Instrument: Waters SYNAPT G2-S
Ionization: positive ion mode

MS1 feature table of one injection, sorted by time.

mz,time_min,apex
114.976,1.78,8.2e1
173.074,1.79,2.2e2
127.948,1.79,1.3e2
112.965,1.79,1.2e2
101.933,1.79,1.0e2
102.006,1.81,4.2e2
137.958,1.81,3.3e2
135.074,1.81,2.0e2
114.965,1.81,1.8e2
92.959,1.81,1.7e2
118.020,1.81,1.6e2
187.120,1.81,1.2e2
367.267,1.81,1.1e2
114.958,1.83,4.2e2
183.108,1.83,3.3e2
194.112,1.83,2.9e2
95.966,1.83,2.7e2
223.903,1.83,1.6e2
219.931,1.83,1.4e2
86.945,1.83,1.4e2
161.092,1.83,1.2e2
126.965,1.85,4.5e2
197.124,1.85,2.7e2
250.951,1.85,1.2e2
112.949,1.85,1.1e2
100.925,1.91,3.9e2
105.027,1.91,1.5e2
135.986,1.91,1.0e2
172.971,1.93,1.8e2
174.146,1.93,1.5e2
109.961,1.93,1.2e2
158.955,1.93,1.0e2
118.079,1.93,9.7e1
222.121,1.95,1.2e2
194.114,1.96,2.1e2
213.884,1.96,1.6e2
152.974,1.96,1.4e2
170.110,1.96,1.2e2
138.954,1.96,1.1e2
192.145,1.96,9.8e1
131.944,1.96,7.9e1
114.961,1.98,1.7e2
179.913,1.98,1.4e2
140.062,1.98,1.4e2
193.903,1.98,1.2e2
392.817,1.98,8.8e1
179.986,1.98,8.7e1
281.099,1.99,1.7e2
128.977,1.99,1.4e2
193.925,2.00,3.4e2
177.942,2.00,1.3e2
192.942,2.02,2.9e2
138.966,2.02,2.3e2
181.927,2.04,3.3e2
116.968,2.04,2.4e2
140.997,2.04,2.4e2
114.958,2.04,2.0e2
214.138,2.04,2.0e2
219.052,2.04,1.6e2
209.976,2.04,1.5e2
178.905,2.04,1.5e2
179.057,2.04,1.5e2
184.879,2.04,1.4e2
317.051,2.04,1.1e2
145.027,2.04,7.1e1
98.964,2.06,2.4e2
139.956,2.06,2.4e2
136.916,2.06,2.2e2
141.929,2.06,1.7e2
207.981,2.06,1.2e2
114.059,2.06,1.1e2
100.950,2.08,3.5e2
150.907,2.08,1.5e2
258.887,2.08,1.1e2
296.901,2.08,1.1e2
101.958,2.08,1.0e2
140.087,2.13,1.9e2
312.326,2.13,1.8e2
172.128,2.13,1.6e2
93.967,2.13,1.4e2
241.881,2.15,1.6e2
192.936,2.15,1.4e2
464.234,2.15,8.2e1
230.886,2.16,4.1e2
140.960,2.16,3.2e2
181.103,2.16,2.5e2
122.053,2.16,1.9e2
86.946,2.16,1.3e2
111.084,2.16,1.3e2
159.965,2.16,7.5e1
149.017,2.18,2.6e2
118.079,2.18,1.8e2
191.913,2.18,1.0e2
168.949,2.18,1.0e2
199.176,2.18,9.9e1
179.103,2.18,8.3e1
183.108,2.20,4.1e2
137.957,2.20,2.9e2
197.122,2.20,2.5e2
131.074,2.20,1.6e2
157.996,2.20,1.5e2
201.883,2.20,1.4e2
297.872,2.20,7.9e1
172.972,2.21,2.5e2
217.857,2.21,1.4e2
96.930,2.21,9.1e1
222.124,2.21,8.6e1
214.912,2.23,3.7e2
246.860,2.23,2.6e2
120.004,2.23,1.6e2
90.969,2.23,1.4e2
163.032,2.23,1.4e2
89.932,2.23,1.2e2
219.932,2.23,1.1e2
130.960,2.23,8.2e1
141.977,2.24,2.6e2
114.956,2.24,2.6e2
104.001,2.24,2.6e2
229.138,2.24,1.4e2
138.982,2.24,1.4e2
158.968,2.24,1.2e2
208.939,2.24,1.0e2
281.096,2.24,8.9e1
140.963,2.25,3.6e2
154.977,2.25,2.6e2
178.903,2.25,1.3e2
173.925,2.25,8.3e1
141.932,2.25,8.2e1
184.987,2.26,3.0e2
284.295,2.26,2.1e2
140.062,2.26,1.7e2
222.956,2.26,1.5e2
103.948,2.26,6.3e1
195.908,2.27,3.1e2
135.982,2.27,1.4e2
301.075,2.29,3.7e2
136.925,2.29,2.4e2
173.073,2.29,2.4e2
413.267,2.29,1.9e2
114.959,2.29,1.6e2
158.971,2.29,1.2e2
223.901,2.29,6.8e1
183.108,2.30,3.9e2
127.973,2.30,3.5e2
181.929,2.30,2.1e2
312.327,2.30,2.0e2
170.091,2.33,1.8e2
383.263,2.33,1.2e2
126.964,2.34,3.1e2
200.140,2.34,3.0e2
111.962,2.34,2.7e2
105.026,2.34,1.9e2
317.052,2.34,1.7e2
112.963,2.35,1.6e2
429.246,2.37,1.9e2
133.922,2.37,1.8e2
143.952,2.37,1.0e2
114.977,2.37,9.5e1
209.976,2.37,9.3e1
192.140,2.38,2.2e2
241.884,2.38,2.2e2
176.979,2.38,1.9e2
240.886,2.38,1.9e2
219.931,2.38,1.7e2
236.934,2.38,1.6e2
94.959,2.38,1.5e2
258.886,2.38,1.1e2
96.964,2.38,9.8e1
112.045,2.38,7.6e1
151.921,2.39,8.1e1
110.003,2.40,1.8e2
177.942,2.40,1.1e2
262.856,2.40,1.0e2
140.988,2.40,8.4e1
98.958,2.42,2.3e2
181.927,2.42,1.9e2
284.237,2.42,1.8e2
199.145,2.42,1.8e2
272.878,2.42,1.5e2
218.862,2.42,9.6e1
116.019,2.42,8.0e1
197.125,2.43,2.0e2
192.154,2.44,3.7e2
124.951,2.44,2.5e2
140.996,2.44,2.1e2
141.928,2.44,1.5e2
127.949,2.44,1.4e2
212.916,2.44,8.3e1
161.006,2.45,3.7e2
101.957,2.45,1.9e2
86.946,2.45,1.6e2
120.004,2.45,1.5e2
70.935,2.45,1.1e2
220.928,2.47,1.2e2
213.884,2.47,9.7e1
116.967,2.48,2.9e2
181.103,2.48,2.1e2
247.890,2.48,1.2e2
154.986,2.48,6.8e1
268.909,2.50,2.6e2
